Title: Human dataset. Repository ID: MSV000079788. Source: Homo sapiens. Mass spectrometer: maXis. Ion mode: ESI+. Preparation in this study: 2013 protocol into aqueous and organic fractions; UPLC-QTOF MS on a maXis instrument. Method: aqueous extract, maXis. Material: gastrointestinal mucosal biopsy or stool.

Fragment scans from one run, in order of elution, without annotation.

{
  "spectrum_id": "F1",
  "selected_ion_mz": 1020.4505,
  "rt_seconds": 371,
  "Mz": [102.1167, 113.1138, 117.1475, 124.1404, 131.1332, 133.1504, 134.1538, 146.1640, 155.1740, 159.1784, 161.1950, 168.1874, 175.1812, 177.1978, 178.2019, 190.2115, 199.2214, 219.2295, 221.2455, 243.2685, 265.2924, 309.3405],
  "rel": [2107, 667, 692, 2581, 989, 10000, 665, 2690, 1683, 348, 339, 975, 1086, 6655, 468, 480, 1219, 473, 1705, 370, 674, 306]
}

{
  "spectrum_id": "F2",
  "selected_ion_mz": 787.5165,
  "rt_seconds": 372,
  "Mz": [102.1048, 111.1129, 113.1007, 115.1166, 117.1333, 124.1258, 131.1174, 133.1349, 134.1380, 146.1469, 155.1553, 159.1589, 161.1750, 168.1677, 175.1594, 177.1768, 178.1801, 190.1890, 199.1971, 219.2013, 221.2182, 265.2610],
  "rel": [4272, 273, 426, 291, 590, 3831, 614, 10000, 515, 2930, 1902, 403, 207, 880, 712, 5532, 344, 336, 609, 220, 1095, 415]
}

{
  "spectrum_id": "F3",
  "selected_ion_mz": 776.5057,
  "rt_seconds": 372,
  "Mz": [102.1044, 111.1133, 113.0997, 115.1168, 117.1333, 124.1255, 131.1175, 133.1344, 134.1378, 142.1434, 146.1467, 155.1551, 159.1592, 168.1672, 175.1598, 177.1765, 178.1803, 190.1891, 199.1971, 219.2024, 221.2189, 265.2605],
  "rel": [3738, 341, 385, 319, 532, 4084, 546, 10000, 521, 197, 2803, 2024, 385, 1034, 676, 4949, 506, 205, 596, 286, 1028, 282]
}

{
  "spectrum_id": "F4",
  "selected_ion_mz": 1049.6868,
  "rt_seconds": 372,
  "Mz": [102.1046, 113.1006, 117.1334, 124.1251, 131.1177, 133.1346, 134.1374, 146.1467, 155.1551, 159.1599, 161.1752, 168.1674, 175.1596, 177.1762, 178.1797, 190.1881, 199.1971, 219.2022, 221.2186, 243.2395, 265.2606, 309.3038],
  "rel": [1774, 580, 725, 2546, 1019, 10000, 720, 2169, 1393, 356, 356, 1131, 1085, 6089, 556, 614, 1040, 507, 1926, 357, 633, 526]
}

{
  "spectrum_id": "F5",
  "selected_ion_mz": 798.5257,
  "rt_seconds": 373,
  "Mz": [102.1046, 111.1127, 113.1006, 115.1169, 117.1336, 124.1259, 131.1179, 133.1347, 134.1378, 146.1468, 155.1552, 159.1589, 161.1746, 168.1678, 175.1596, 177.1768, 178.1797, 190.1885, 199.1976, 219.2025, 221.2189, 265.2607],
  "rel": [3936, 333, 428, 244, 565, 4026, 592, 10000, 516, 3120, 2310, 339, 220, 988, 709, 5479, 393, 387, 828, 238, 1012, 339]
}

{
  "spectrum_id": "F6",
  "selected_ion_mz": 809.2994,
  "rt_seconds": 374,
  "Mz": [102.0747, 111.0799, 113.0673, 115.0836, 117.0992, 124.0894, 131.0787, 133.0956, 134.0983, 146.1038, 155.1095, 159.1122, 161.1279, 168.1179, 175.1078, 177.1247, 178.1274, 190.1330, 199.1389, 219.1375, 221.1536, 265.1824],
  "rel": [4316, 255, 457, 285, 690, 3940, 757, 10000, 522, 2715, 1973, 350, 188, 998, 631, 5498, 365, 340, 585, 235, 1221, 385]
}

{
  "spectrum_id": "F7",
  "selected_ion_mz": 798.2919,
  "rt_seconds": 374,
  "Mz": [102.0743, 111.0808, 113.0674, 115.0824, 117.0986, 124.0889, 131.0786, 133.0952, 134.0982, 146.1035, 155.1091, 159.1119, 168.1178, 175.1076, 177.1239, 178.1267, 190.1342, 199.1384, 219.1371, 221.1535, 243.1655, 265.1824],
  "rel": [3833, 315, 414, 258, 717, 4272, 651, 10000, 634, 2839, 1901, 367, 1116, 605, 5830, 363, 295, 501, 214, 1147, 199, 342]
}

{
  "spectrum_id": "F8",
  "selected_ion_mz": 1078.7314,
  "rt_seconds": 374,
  "Mz": [102.0742, 113.0671, 117.0988, 124.0891, 131.0790, 133.0951, 134.0980, 146.1032, 155.1091, 159.1118, 161.1283, 168.1174, 175.1079, 177.1240, 178.1273, 190.1324, 199.1382, 219.1374, 221.1533, 243.1670, 265.1827, 309.2113],
  "rel": [1678, 540, 826, 2170, 710, 10000, 560, 1846, 1274, 356, 377, 997, 1147, 6079, 466, 393, 815, 470, 1808, 438, 676, 362]
}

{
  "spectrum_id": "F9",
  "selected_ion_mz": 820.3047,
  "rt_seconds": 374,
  "Mz": [102.0745, 111.0802, 113.0673, 115.0827, 117.0987, 124.0891, 131.0789, 133.0953, 134.0982, 146.1035, 155.1094, 159.1120, 168.1180, 175.1077, 177.1243, 178.1271, 190.1326, 199.1386, 219.1374, 221.1535, 265.1827, 309.2103],
  "rel": [3943, 347, 384, 274, 640, 4185, 670, 10000, 531, 2954, 2035, 353, 890, 712, 5361, 446, 392, 670, 237, 1151, 364, 216]
}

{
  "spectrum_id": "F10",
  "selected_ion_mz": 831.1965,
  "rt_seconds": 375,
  "Mz": [102.0601, 113.0517, 115.0665, 117.0823, 124.0718, 131.0604, 133.0768, 134.0791, 146.0829, 155.0876, 159.0898, 161.1053, 168.0941, 175.0838, 177.0995, 178.1018, 190.1053, 199.1105, 219.1070, 221.1221, 243.1326, 265.1457],
  "rel": [3921, 407, 250, 706, 4387, 665, 10000, 575, 3433, 2388, 356, 223, 1252, 870, 6011, 436, 443, 911, 258, 1359, 267, 352]
}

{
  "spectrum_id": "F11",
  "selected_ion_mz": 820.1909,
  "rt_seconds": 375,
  "Mz": [102.0598, 111.0644, 113.0511, 115.0674, 117.0825, 124.0713, 131.0603, 133.0764, 134.0792, 146.0828, 155.0871, 157.0745, 159.0894, 168.0938, 175.0831, 177.0991, 178.1021, 190.1056, 199.1106, 219.1064, 221.1220, 265.1455],
  "rel": [3086, 327, 397, 250, 607, 3462, 606, 10000, 586, 2952, 1913, 188, 323, 906, 640, 4644, 524, 316, 614, 272, 1011, 301]
}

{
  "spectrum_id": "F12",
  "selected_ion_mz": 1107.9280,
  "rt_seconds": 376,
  "Mz": [102.0599, 113.0509, 117.0819, 124.0712, 131.0602, 133.0764, 134.0796, 146.0827, 155.0870, 159.0896, 161.1047, 168.0941, 175.0837, 177.0992, 178.1021, 190.1057, 199.1111, 219.1069, 221.1222, 243.1342, 265.1458, 309.1679],
  "rel": [1570, 454, 725, 2341, 759, 10000, 458, 1627, 1232, 385, 451, 978, 1089, 5674, 463, 553, 768, 506, 1812, 315, 656, 399]
}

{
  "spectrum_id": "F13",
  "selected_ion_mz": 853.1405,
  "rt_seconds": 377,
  "Mz": [102.0522, 111.0556, 113.0426, 117.0732, 124.0620, 131.0501, 133.0662, 134.0685, 146.0716, 155.0751, 159.0772, 161.0926, 168.0808, 175.0694, 177.0856, 178.0880, 190.0912, 199.0950, 219.0893, 221.1050, 243.1143, 265.1244],
  "rel": [3347, 250, 462, 707, 3943, 673, 10000, 598, 3154, 2188, 419, 239, 1124, 895, 6138, 401, 405, 796, 345, 1272, 223, 368]
}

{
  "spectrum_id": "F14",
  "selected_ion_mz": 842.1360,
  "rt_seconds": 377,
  "Mz": [102.0519, 111.0556, 113.0422, 115.0583, 117.0735, 124.0617, 131.0504, 133.0659, 134.0685, 146.0714, 155.0750, 159.0772, 161.0921, 168.0810, 175.0693, 177.0854, 178.0882, 190.0902, 199.0945, 219.0898, 221.1048, 265.1238],
  "rel": [3628, 368, 489, 242, 600, 3999, 668, 10000, 540, 3042, 1956, 439, 237, 1156, 850, 5889, 407, 387, 742, 239, 1236, 286]
}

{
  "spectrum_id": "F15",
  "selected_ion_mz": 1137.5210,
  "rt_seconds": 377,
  "Mz": [102.0516, 113.0424, 117.0723, 124.0613, 131.0501, 133.0657, 134.0687, 146.0715, 155.0751, 159.0768, 161.0924, 168.0810, 175.0695, 177.0853, 178.0884, 190.0908, 199.0944, 219.0891, 221.1048, 243.1143, 265.1245, 309.1437],
  "rel": [1526, 598, 777, 1918, 891, 10000, 596, 1843, 1417, 475, 428, 916, 1178, 7002, 459, 410, 840, 530, 2037, 402, 711, 454]
}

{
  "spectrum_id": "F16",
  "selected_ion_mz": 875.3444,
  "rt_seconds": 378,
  "Mz": [102.0455, 113.0354, 115.0500, 117.0655, 124.0539, 131.0415, 133.0575, 134.0598, 146.0620, 155.0651, 159.0668, 161.0817, 168.0700, 175.0584, 177.0741, 178.0763, 190.0784, 199.0816, 219.0752, 221.0903, 243.0996, 265.1068],
  "rel": [2969, 443, 225, 612, 3254, 624, 10000, 541, 2764, 1820, 400, 226, 1075, 718, 5625, 443, 400, 779, 260, 1401, 258, 468]
}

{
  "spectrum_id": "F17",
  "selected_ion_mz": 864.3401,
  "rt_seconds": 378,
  "Mz": [102.0455, 111.0488, 113.0346, 115.0496, 117.0652, 124.0535, 131.0416, 133.0572, 134.0599, 146.0615, 155.0648, 157.0509, 159.0671, 168.0694, 175.0583, 177.0733, 178.0761, 190.0778, 199.0821, 219.0737, 221.0899, 265.1071],
  "rel": [3467, 322, 399, 289, 708, 4299, 739, 10000, 620, 3032, 1989, 291, 541, 1235, 884, 5269, 435, 646, 678, 362, 1283, 437]
}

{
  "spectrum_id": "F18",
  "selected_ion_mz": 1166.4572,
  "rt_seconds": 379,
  "Mz": [102.0452, 113.0344, 117.0652, 124.0534, 131.0416, 133.0572, 134.0599, 146.0617, 155.0649, 159.0665, 161.0816, 168.0701, 175.0584, 177.0736, 178.0762, 190.0785, 199.0811, 219.0752, 221.0902, 243.0994, 265.1073, 309.1248],
  "rel": [1389, 710, 768, 2485, 936, 10000, 582, 2234, 1305, 671, 526, 1131, 1209, 7266, 578, 524, 769, 723, 1979, 426, 679, 613]
}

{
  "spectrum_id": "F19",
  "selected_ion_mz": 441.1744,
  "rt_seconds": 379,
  "Mz": [102.0446, 111.0485, 124.0544, 131.0455, 133.0573, 135.0175, 137.0296, 142.0634, 155.0635, 163.0152, 168.0671, 177.0411, 177.0721, 183.0389, 206.0298, 221.0872, 247.9850, 284.0751, 315.0850, 381.1193, 381.1697, 437.1414],
  "rel": [8027, 1159, 5762, 1090, 9673, 1315, 1038, 1211, 1816, 1090, 1124, 1246, 10000, 1332, 1159, 2698, 1488, 1055, 1055, 1107, 1159, 1142]
}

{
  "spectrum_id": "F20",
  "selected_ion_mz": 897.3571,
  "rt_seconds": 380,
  "Mz": [102.0460, 113.0359, 117.0663, 124.0543, 131.0422, 133.0582, 134.0607, 144.0458, 146.0627, 155.0661, 159.0672, 161.0826, 168.0708, 175.0592, 177.0747, 178.0775, 190.0792, 199.0827, 219.0757, 221.0914, 243.0996, 265.1085],
  "rel": [3335, 414, 660, 3967, 771, 10000, 599, 335, 3191, 2102, 370, 298, 1202, 812, 6519, 548, 549, 790, 382, 1646, 301, 389]
}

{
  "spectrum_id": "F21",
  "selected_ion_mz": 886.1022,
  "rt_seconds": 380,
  "Mz": [102.0458, 111.0497, 113.0356, 115.0514, 117.0661, 124.0544, 131.0423, 133.0579, 134.0602, 146.0625, 155.0657, 159.0677, 168.0707, 175.0591, 177.0746, 178.0772, 190.0797, 199.0826, 219.0761, 221.0916, 265.1090, 309.1251],
  "rel": [3230, 315, 482, 367, 722, 3835, 717, 10000, 618, 3147, 2483, 354, 1299, 767, 6084, 566, 502, 876, 331, 1318, 385, 287]
}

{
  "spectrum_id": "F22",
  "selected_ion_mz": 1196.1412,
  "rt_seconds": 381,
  "Mz": [102.0457, 113.0354, 117.0663, 124.0541, 131.0424, 133.0577, 134.0606, 146.0627, 155.0653, 159.0675, 161.0825, 168.0711, 175.0588, 177.0743, 190.0791, 199.0836, 201.0696, 219.0766, 221.0911, 265.1081, 309.1264, 353.1436],
  "rel": [1349, 677, 943, 1707, 1045, 10000, 793, 2091, 1235, 619, 586, 1085, 1349, 7158, 517, 844, 523, 674, 2150, 817, 651, 591]
}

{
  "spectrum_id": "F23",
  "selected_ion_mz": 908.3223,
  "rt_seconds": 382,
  "Mz": [102.0412, 111.0442, 113.0312, 117.0610, 124.0488, 131.0365, 133.0521, 134.0547, 146.0564, 155.0594, 159.0607, 161.0757, 168.0639, 175.0514, 177.0671, 178.0693, 190.0711, 199.0753, 212.0789, 219.0666, 221.0819, 265.0974],
  "rel": [3083, 374, 525, 870, 3396, 733, 10000, 558, 2271, 2024, 408, 342, 1273, 927, 5122, 468, 516, 793, 316, 397, 1503, 456]
}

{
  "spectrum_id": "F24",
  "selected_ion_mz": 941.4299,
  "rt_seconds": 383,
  "Mz": [102.0518, 113.0429, 117.0732, 124.0614, 131.0497, 133.0660, 134.0686, 144.0547, 146.0713, 155.0752, 159.0771, 161.0932, 166.0646, 168.0813, 175.0694, 177.0854, 178.0883, 190.0911, 199.0947, 221.1046, 265.1247, 309.1436],
  "rel": [2710, 446, 612, 3286, 705, 10000, 494, 394, 2664, 1801, 474, 309, 350, 1024, 858, 5688, 591, 601, 739, 1393, 572, 337]
}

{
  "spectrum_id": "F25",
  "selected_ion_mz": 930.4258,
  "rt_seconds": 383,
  "Mz": [102.0515, 113.0420, 115.0575, 117.0723, 124.0616, 131.0506, 133.0655, 134.0691, 144.0534, 146.0706, 155.0748, 159.0764, 168.0805, 175.0692, 177.0851, 178.0877, 190.0914, 199.0953, 219.0893, 221.1045, 243.1151, 265.1230],
  "rel": [3394, 417, 363, 894, 4260, 790, 10000, 581, 416, 3401, 1636, 522, 1428, 1256, 5972, 439, 759, 767, 649, 1472, 395, 536]
}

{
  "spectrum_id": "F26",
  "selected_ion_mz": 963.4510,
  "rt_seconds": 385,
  "Mz": [102.0529, 113.0441, 117.0746, 124.0631, 131.0518, 133.0677, 134.0704, 144.0565, 146.0728, 155.0774, 159.0790, 161.0951, 166.0662, 168.0827, 175.0718, 177.0872, 178.0892, 190.0920, 199.0966, 219.0906, 221.1070, 265.1279],
  "rel": [3005, 546, 797, 3992, 887, 10000, 529, 891, 2620, 1682, 521, 428, 786, 1160, 857, 5815, 522, 595, 811, 478, 1589, 684]
}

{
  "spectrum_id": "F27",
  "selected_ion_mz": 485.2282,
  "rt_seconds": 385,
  "Mz": [102.0526, 111.0571, 113.0440, 117.0732, 124.0627, 133.0668, 134.0718, 139.0325, 144.0580, 146.0742, 152.0325, 155.0762, 160.0250, 162.9667, 177.0866, 189.0198, 196.0674, 207.0261, 221.1120, 248.0071, 265.1262, 403.1563],
  "rel": [6362, 992, 1006, 1069, 5918, 10000, 568, 688, 482, 2056, 640, 1151, 616, 491, 4387, 529, 573, 587, 968, 612, 491, 563]
}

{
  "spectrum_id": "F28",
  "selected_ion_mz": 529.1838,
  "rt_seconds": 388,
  "Mz": [102.0398, 124.0480, 131.0255, 133.0505, 134.0539, 137.0240, 138.9964, 144.0383, 146.0544, 152.0190, 155.0575, 161.0033, 166.0452, 168.0618, 174.0259, 175.0482, 177.0653, 196.0340, 221.0795, 233.0081, 393.1068, 481.1364],
  "rel": [6929, 5156, 784, 10000, 807, 1125, 880, 2089, 4270, 1392, 1639, 1025, 847, 907, 1423, 932, 8052, 1197, 1066, 844, 729, 1006]
}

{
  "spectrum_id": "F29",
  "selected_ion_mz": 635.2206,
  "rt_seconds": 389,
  "Mz": [102.0403, 124.0475, 129.0173, 133.0503, 137.0275, 144.0391, 146.0547, 152.0167, 155.0571, 160.0029, 165.0391, 166.0448, 168.0622, 177.0661, 188.0540, 190.0712, 199.0701, 221.0787, 233.0062, 265.0948, 277.0228, 287.0668],
  "rel": [4597, 5059, 992, 10000, 1089, 1696, 1799, 1289, 1454, 1427, 1068, 2522, 1461, 7642, 938, 1144, 1433, 2040, 1110, 1227, 1344, 1295]
}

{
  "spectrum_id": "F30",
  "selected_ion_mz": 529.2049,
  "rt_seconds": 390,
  "Mz": [102.0447, 111.0476, 113.0339, 124.0531, 131.0378, 133.0560, 134.0593, 137.0312, 139.0017, 139.0205, 144.0447, 146.0607, 147.0047, 152.0239, 155.0635, 166.0529, 168.0686, 174.0336, 177.0723, 190.0784, 221.0896, 233.0179],
  "rel": [5781, 573, 616, 3203, 916, 10000, 609, 637, 900, 560, 815, 3130, 507, 733, 2000, 517, 986, 889, 4438, 504, 1243, 582]
}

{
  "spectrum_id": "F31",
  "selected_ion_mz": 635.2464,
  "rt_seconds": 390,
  "Mz": [102.0443, 124.0524, 133.0560, 137.0292, 138.0030, 144.0447, 146.0608, 155.0639, 166.0529, 168.0701, 174.0344, 177.0732, 188.0611, 196.0409, 199.0496, 199.0811, 210.0693, 221.0897, 232.0779, 254.0855, 284.0784, 481.1545],
  "rel": [4485, 5146, 10000, 1115, 1467, 5288, 4285, 1339, 2949, 1476, 1606, 7119, 2983, 1214, 1569, 983, 1465, 1821, 1342, 1065, 992, 1160]
}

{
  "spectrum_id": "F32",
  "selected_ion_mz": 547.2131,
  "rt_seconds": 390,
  "Mz": [102.0448, 117.0641, 124.0528, 133.0560, 134.0602, 138.0001, 139.0011, 144.0445, 146.0606, 155.0647, 160.0100, 166.0524, 168.0694, 174.0330, 177.0728, 178.0775, 190.0775, 196.0437, 221.0889, 233.0171, 437.1375, 481.1552],
  "rel": [4822, 831, 4790, 10000, 825, 765, 747, 2332, 3430, 1859, 727, 1354, 927, 1335, 6431, 645, 609, 643, 1473, 637, 633, 605]
}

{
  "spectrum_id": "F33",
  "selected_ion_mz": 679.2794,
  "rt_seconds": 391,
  "Mz": [102.0474, 110.0488, 113.0381, 120.0579, 124.0571, 129.0781, 133.0591, 134.0594, 136.0483, 144.0484, 146.0645, 159.0657, 166.0566, 177.0769, 183.1148, 188.0667, 190.0854, 221.0941, 233.0300, 327.1366, 463.1642, 657.2382],
  "rel": [3921, 2532, 1262, 2561, 4514, 1594, 10000, 1143, 2983, 2573, 6807, 1523, 1135, 9106, 1178, 2321, 1777, 1848, 1149, 1658, 1213, 1135]
}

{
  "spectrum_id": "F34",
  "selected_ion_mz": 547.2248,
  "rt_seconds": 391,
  "Mz": [102.0473, 117.0673, 124.0561, 133.0593, 134.0620, 137.0365, 144.0481, 146.0650, 152.0287, 155.0672, 159.0682, 161.0324, 166.0561, 168.0730, 175.0598, 177.0769, 178.0786, 188.0653, 196.0462, 221.0936, 437.1483, 525.1860],
  "rel": [6001, 786, 5493, 10000, 781, 636, 1216, 3557, 869, 1617, 547, 450, 813, 1126, 620, 4958, 607, 481, 704, 969, 680, 463]
}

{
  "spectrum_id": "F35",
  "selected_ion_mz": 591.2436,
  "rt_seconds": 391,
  "Mz": [102.0468, 111.0524, 113.0362, 124.0550, 131.0339, 133.0588, 138.0045, 139.0045, 144.0476, 146.0643, 148.0096, 155.0664, 166.0575, 177.0764, 178.0816, 190.0825, 221.0941, 248.9927, 254.0899, 419.1498, 437.1471, 569.2007],
  "rel": [7886, 3020, 2197, 3435, 1393, 10000, 1699, 1329, 2288, 5278, 1221, 1746, 3264, 8853, 1257, 1654, 2856, 1230, 2460, 1202, 2468, 1202]
}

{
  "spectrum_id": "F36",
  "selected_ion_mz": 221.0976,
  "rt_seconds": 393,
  "Mz": [96.9347, 125.9417, 132.9890, 137.9409, 155.0083, 162.9407, 163.0283, 163.0867, 164.9590, 176.9520, 188.9871, 190.9663, 191.9652, 192.9451, 193.9541, 195.0768, 199.0725, 206.9946, 208.9730, 209.0204, 214.9441, 218.1116],
  "rel": [1063, 936, 1571, 1095, 1031, 920, 1000, 1095, 2047, 1158, 984, 3794, 841, 920, 793, 714, 762, 7002, 10000, 1222, 730, 920]
}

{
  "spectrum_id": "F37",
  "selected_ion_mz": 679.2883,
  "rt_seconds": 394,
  "Mz": [102.0479, 117.0702, 124.0571, 129.0785, 133.0609, 144.0496, 146.0669, 155.0709, 166.0592, 174.0408, 177.0801, 188.0675, 196.0487, 210.0758, 218.0559, 221.0977, 232.0844, 254.0964, 265.1137, 463.1611, 569.2047, 570.2160],
  "rel": [1100, 1176, 3330, 1880, 10000, 3711, 3354, 917, 2847, 891, 6572, 2014, 902, 1237, 875, 1854, 1348, 1340, 902, 1279, 986, 994]
}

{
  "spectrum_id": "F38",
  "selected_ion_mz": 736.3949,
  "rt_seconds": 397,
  "Mz": [110.0639, 118.0576, 120.0716, 124.0712, 129.0935, 130.0764, 132.0705, 133.0769, 134.0797, 136.0638, 141.0890, 144.0669, 146.0831, 159.0831, 166.0783, 177.1014, 178.1035, 188.0894, 193.0960, 221.1217, 240.1143, 254.1241],
  "rel": [3000, 1671, 1869, 4514, 5024, 1605, 1685, 10000, 1632, 3762, 1644, 4131, 1908, 1566, 4553, 9722, 1829, 1553, 1737, 1842, 2329, 1644]
}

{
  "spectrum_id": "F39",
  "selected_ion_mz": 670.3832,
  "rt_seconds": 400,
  "Mz": [102.0643, 110.0669, 117.0867, 120.0762, 124.0768, 129.0980, 133.0815, 144.0719, 146.0872, 157.0827, 166.0846, 177.1050, 178.1079, 188.0986, 196.0765, 199.1061, 210.1089, 221.1301, 232.1214, 254.1283, 573.8680, 613.3215],
  "rel": [4099, 1963, 1929, 3755, 3215, 5156, 7759, 4546, 3765, 2228, 5225, 10000, 2101, 2067, 2032, 2262, 3191, 2952, 2651, 2400, 2583, 1848]
}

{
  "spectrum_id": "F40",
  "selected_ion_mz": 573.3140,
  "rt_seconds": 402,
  "Mz": [102.0609, 113.0512, 124.0731, 133.0763, 138.0224, 142.0833, 142.9304, 146.0875, 152.0473, 159.0952, 161.0316, 166.0812, 168.0964, 177.1004, 183.0433, 188.0928, 200.0995, 210.1050, 233.0583, 259.2358, 482.2336, 569.2846],
  "rel": [2402, 1420, 4976, 10000, 1794, 1404, 1373, 2932, 1482, 1592, 1420, 1935, 2278, 4993, 1388, 1981, 1638, 2294, 1592, 1388, 1622, 1388]
}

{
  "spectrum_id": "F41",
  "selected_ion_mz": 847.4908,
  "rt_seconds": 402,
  "Mz": [110.0696, 120.0790, 129.1001, 130.0629, 132.0783, 136.0735, 157.0942, 159.0892, 167.0793, 183.1459, 185.0890, 213.0833, 252.1305, 270.1382, 270.1768, 272.1196, 312.1496, 500.2304, 812.4225, 812.7604, 813.0923, 813.4271],
  "rel": [5098, 4771, 10000, 3455, 1847, 7915, 1643, 7212, 1837, 2668, 2094, 1874, 1570, 1694, 1512, 1465, 1945, 2191, 2827, 3689, 2617, 1993]
}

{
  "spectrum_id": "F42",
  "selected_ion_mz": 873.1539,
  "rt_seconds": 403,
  "Mz": [110.0696, 120.0783, 129.1003, 130.0625, 132.0782, 136.0734, 157.0949, 159.0890, 167.0788, 169.1305, 173.1249, 183.1461, 185.0897, 201.0853, 211.1401, 213.0840, 312.1498, 500.2301, 812.4260, 812.7572, 813.0916, 813.4240],
  "rel": [4194, 4028, 10000, 3682, 1549, 7046, 1296, 5464, 1781, 1743, 1364, 1919, 2456, 1534, 1719, 1635, 1584, 1636, 2443, 3945, 3481, 1914]
}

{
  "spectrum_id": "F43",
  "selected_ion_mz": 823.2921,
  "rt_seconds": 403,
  "Mz": [110.0693, 120.0787, 129.1001, 130.0628, 136.0736, 153.1001, 157.0945, 159.0888, 159.1102, 167.0792, 173.1258, 183.1465, 185.0890, 211.1407, 213.0839, 260.1370, 270.1765, 312.1494, 500.2297, 812.4220, 812.7616, 813.0891],
  "rel": [5015, 5117, 10000, 3555, 6528, 1653, 1559, 6763, 2021, 1566, 1986, 2808, 1873, 1473, 1769, 1506, 1753, 1642, 1608, 2852, 2854, 3015]
}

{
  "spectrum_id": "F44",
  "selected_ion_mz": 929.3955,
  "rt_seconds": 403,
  "Mz": [110.0700, 120.0790, 129.0999, 130.0630, 136.0734, 157.0942, 159.0888, 159.1080, 167.0796, 183.1467, 185.0891, 201.1200, 211.1397, 213.0843, 254.1109, 270.1771, 312.1499, 500.2280, 812.4241, 812.7606, 813.0976, 813.4235],
  "rel": [4802, 4290, 10000, 4114, 5908, 3347, 7881, 1754, 1959, 4426, 1605, 1705, 1923, 3323, 2075, 1864, 3169, 3491, 4539, 3562, 3040, 1971]
}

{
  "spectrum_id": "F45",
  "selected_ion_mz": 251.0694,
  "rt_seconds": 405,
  "Mz": [111.9957, 121.0015, 121.0260, 130.0051, 139.0122, 148.9657, 149.0199, 150.0233, 160.9627, 179.9894, 186.0049, 189.0192, 194.9645, 195.0089, 196.0495, 196.9733, 202.9960, 204.0128, 204.9847, 206.9647, 224.0439, 225.0012],
  "rel": [1226, 1532, 2338, 1698, 1105, 1077, 10000, 1129, 771, 944, 2124, 950, 800, 2141, 916, 892, 847, 1140, 847, 847, 806, 921]
}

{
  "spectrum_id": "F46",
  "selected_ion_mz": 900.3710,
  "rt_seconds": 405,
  "Mz": [102.0528, 110.0689, 120.0779, 129.0992, 130.0620, 136.0730, 157.0931, 159.0883, 159.1079, 183.1456, 185.0873, 185.1597, 201.0834, 213.0837, 272.1194, 300.1124, 312.1492, 500.2265, 812.4161, 812.7520, 813.0864, 813.4174],
  "rel": [1671, 4990, 4514, 10000, 3240, 5908, 1576, 5137, 1692, 2871, 2435, 1720, 1379, 1855, 1501, 1812, 1566, 2052, 2727, 2632, 1631, 1483]
}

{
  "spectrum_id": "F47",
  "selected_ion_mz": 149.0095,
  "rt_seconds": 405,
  "Mz": [61.9146, 93.0246, 93.9372, 94.0258, 97.0489, 113.0376, 116.0092, 117.0112, 118.9348, 121.0165, 122.0231, 122.9282, 132.0935, 149.0093],
  "rel": [395, 1122, 536, 402, 155, 374, 332, 381, 289, 5752, 1185, 247, 205, 10000]
}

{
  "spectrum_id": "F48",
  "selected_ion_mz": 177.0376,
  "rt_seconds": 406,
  "Mz": [93.0242, 121.0167, 122.0174, 149.0088, 150.0119, 151.0129],
  "rel": [480, 3689, 290, 10000, 1001, 162]
}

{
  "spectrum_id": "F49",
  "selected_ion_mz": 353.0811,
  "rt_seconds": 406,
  "Mz": [93.9793, 102.9839, 111.9886, 120.9927, 129.9965, 139.0011, 149.0086, 167.9804, 176.9846, 185.9890, 189.0023, 194.9935, 203.9982, 207.0127, 209.0072, 214.0170, 222.9681, 223.0221, 225.0195, 232.9885, 250.9986, 269.0065],
  "rel": [450, 628, 717, 683, 1334, 812, 1829, 1686, 2808, 4316, 449, 10000, 3462, 571, 599, 523, 360, 1213, 495, 465, 427, 566]
}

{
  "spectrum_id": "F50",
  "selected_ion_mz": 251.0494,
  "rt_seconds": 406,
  "Mz": [102.9847, 111.9889, 129.9980, 149.0086, 150.0118, 166.9630, 167.9819, 176.9825, 185.9877, 189.0028, 193.9764, 194.9916, 196.0337, 196.9573, 202.9771, 203.9978, 206.9505, 207.0135, 222.9436, 223.9388, 225.0202, 240.9443],
  "rel": [844, 781, 1047, 10000, 768, 857, 795, 883, 1718, 892, 648, 1083, 1034, 803, 759, 1016, 772, 799, 697, 972, 564, 577]
}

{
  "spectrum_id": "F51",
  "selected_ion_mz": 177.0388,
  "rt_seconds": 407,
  "Mz": [93.0246, 94.0282, 121.0182, 122.0198, 149.0099, 150.0129, 151.0150],
  "rel": [351, 130, 3467, 416, 10000, 1021, 208]
}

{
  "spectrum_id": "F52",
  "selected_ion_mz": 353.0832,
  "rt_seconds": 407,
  "Mz": [93.9796, 102.9850, 111.9895, 120.9929, 129.9977, 139.0035, 149.0094, 167.9807, 176.9858, 180.9983, 185.9901, 194.9949, 200.0021, 203.9991, 204.9618, 207.0132, 209.0105, 214.0190, 223.0236, 225.0225, 250.9999, 269.0083],
  "rel": [712, 881, 540, 900, 1326, 681, 1833, 2494, 2927, 496, 4438, 10000, 465, 4211, 461, 489, 690, 497, 1450, 479, 692, 570]
}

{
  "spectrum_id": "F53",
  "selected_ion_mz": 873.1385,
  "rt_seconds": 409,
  "Mz": [110.0639, 120.0729, 129.0930, 130.0568, 136.0675, 144.0700, 159.0816, 167.0727, 169.1233, 171.1010, 173.1146, 177.1008, 183.1376, 185.0791, 201.0748, 226.1397, 250.1051, 260.1254, 312.1362, 500.2065, 812.3891, 813.0521],
  "rel": [4160, 3823, 10000, 2498, 6958, 1698, 5527, 1663, 2260, 2021, 2034, 2074, 3118, 2109, 2161, 1785, 1877, 2573, 1935, 2057, 2671, 1998]
}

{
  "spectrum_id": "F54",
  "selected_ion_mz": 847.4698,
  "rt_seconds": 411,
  "Mz": [110.0648, 120.0730, 129.0945, 130.0577, 136.0679, 156.0669, 159.0820, 159.1032, 166.0495, 167.0699, 183.1371, 197.1165, 200.1287, 213.0751, 215.1244, 216.1212, 226.1406, 237.1184, 256.1102, 284.1053, 312.1376, 813.0570],
  "rel": [5649, 6001, 10000, 2571, 8462, 2688, 5210, 2124, 1846, 1895, 2869, 1978, 1733, 1748, 1748, 1804, 1985, 2988, 1970, 2006, 2319, 1818]
}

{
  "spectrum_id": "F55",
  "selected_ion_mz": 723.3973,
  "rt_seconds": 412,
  "Mz": [102.0615, 110.0651, 120.0743, 124.0746, 129.0959, 133.0783, 136.0681, 146.0858, 156.0704, 159.0846, 166.0522, 169.1244, 177.1024, 183.1040, 183.1391, 186.0806, 207.0993, 209.0921, 213.0748, 226.1457, 237.1213, 240.1208],
  "rel": [3589, 9102, 9697, 3645, 10000, 7642, 9697, 2747, 2484, 4026, 3525, 2151, 6240, 2229, 2825, 2257, 3242, 3291, 3298, 2499, 4663, 3320]
}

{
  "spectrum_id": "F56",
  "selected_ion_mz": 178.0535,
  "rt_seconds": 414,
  "Mz": [66.9344, 93.0320, 95.0822, 103.0543, 113.9573, 115.9562, 116.9916, 117.9374, 120.0785, 121.0256, 122.0281, 128.9576, 133.0230, 139.0107, 141.0013, 148.0931, 148.9628, 149.0189, 149.0508, 150.0241, 154.9710, 167.0302],
  "rel": [294, 392, 240, 249, 249, 294, 316, 254, 370, 2805, 414, 245, 263, 312, 374, 316, 236, 10000, 285, 1853, 240, 258]
}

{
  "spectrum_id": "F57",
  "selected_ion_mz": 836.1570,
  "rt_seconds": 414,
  "Mz": [110.0681, 120.0775, 129.0987, 130.0602, 133.0828, 136.0722, 143.1128, 156.0716, 159.0850, 166.0554, 185.0867, 186.1196, 209.0989, 213.0810, 235.1025, 237.1284, 271.1314, 284.1207, 338.1713, 350.2065, 413.2147, 451.2523],
  "rel": [8306, 6973, 10000, 2064, 3115, 4509, 2279, 2201, 4849, 4177, 2162, 3203, 2336, 3992, 2336, 3271, 2162, 2405, 2172, 2123, 2201, 2269]
}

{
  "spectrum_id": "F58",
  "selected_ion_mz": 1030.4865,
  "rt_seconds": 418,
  "Mz": [120.0768, 129.0988, 130.0635, 136.0713, 147.1086, 155.0724, 159.0873, 173.1268, 203.1191, 217.0972, 244.0854, 245.0903, 245.1212, 246.1762, 344.1575, 347.2212, 364.1431, 373.1349, 475.2735, 543.2147, 560.2205, 667.3218],
  "rel": [7090, 6543, 2593, 3601, 3057, 2576, 10000, 3296, 2769, 3137, 5278, 5010, 2639, 2593, 4561, 3535, 2576, 3408, 9810, 2625, 4497, 2448]
}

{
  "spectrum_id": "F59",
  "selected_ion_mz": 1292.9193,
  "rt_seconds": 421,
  "Mz": [120.0795, 129.1002, 136.0713, 152.0549, 159.0847, 216.0952, 226.0750, 227.0636, 228.1277, 229.0779, 244.0897, 246.1039, 247.0714, 284.1224, 287.0990, 326.1324, 340.1461, 357.1378, 357.1721, 358.1393, 470.2161, 571.2678],
  "rel": [3848, 1979, 2401, 1732, 1536, 1683, 1476, 1497, 2627, 2076, 10000, 2539, 1693, 1654, 1545, 1989, 1752, 3474, 2795, 1565, 3750, 1654]
}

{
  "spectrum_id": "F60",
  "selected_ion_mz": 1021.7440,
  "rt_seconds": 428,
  "Mz": [120.0781, 129.1008, 130.0633, 132.0779, 136.0751, 138.0555, 141.0650, 159.0905, 168.0619, 183.1471, 185.1614, 186.1222, 199.1062, 212.1005, 213.0867, 213.1585, 226.1150, 228.1298, 229.1167, 278.1202, 288.1181, 519.2672],
  "rel": [5371, 5767, 3401, 1943, 3833, 1758, 1414, 10000, 1537, 1846, 1652, 1591, 1520, 1731, 2050, 1608, 2041, 1537, 1458, 1564, 1501, 1422]
}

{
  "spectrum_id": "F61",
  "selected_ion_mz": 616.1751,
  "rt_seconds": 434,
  "Mz": [102.0662, 110.0688, 124.0789, 133.0862, 134.0863, 138.0332, 139.0393, 144.0771, 146.0951, 148.0382, 166.0882, 177.1105, 190.1194, 221.1294, 382.8905, 498.1482, 557.1597, 558.1662, 559.1747, 613.3424, 614.1786, 616.1743],
  "rel": [780, 441, 605, 1026, 662, 631, 462, 523, 1000, 487, 641, 1103, 939, 462, 482, 605, 3945, 1621, 508, 503, 1068, 10000]
}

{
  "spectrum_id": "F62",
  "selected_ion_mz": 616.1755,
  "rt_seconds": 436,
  "Mz": [102.0656, 117.0907, 124.0787, 133.0863, 144.0736, 146.0915, 177.1091, 221.1319, 233.0653, 383.3230, 498.1495, 543.1436, 555.1672, 556.1666, 557.1617, 557.2456, 558.1632, 559.1666, 608.8390, 614.1775, 614.2831, 616.1752],
  "rel": [123, 80, 105, 238, 115, 115, 280, 80, 101, 79, 293, 165, 173, 116, 3833, 111, 1556, 350, 103, 707, 119, 10000]
}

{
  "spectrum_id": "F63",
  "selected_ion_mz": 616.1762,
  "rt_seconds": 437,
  "Mz": [133.0841, 144.0773, 166.0885, 177.1114, 279.8231, 497.1459, 498.1469, 498.2032, 499.1509, 543.1444, 544.1464, 555.1661, 556.1686, 557.1619, 558.1652, 559.1667, 560.1682, 601.1442, 603.1521, 614.1796, 616.1757],
  "rel": [131, 109, 52, 81, 62, 53, 263, 51, 81, 133, 55, 354, 161, 4075, 1316, 330, 111, 55, 53, 770, 10000]
}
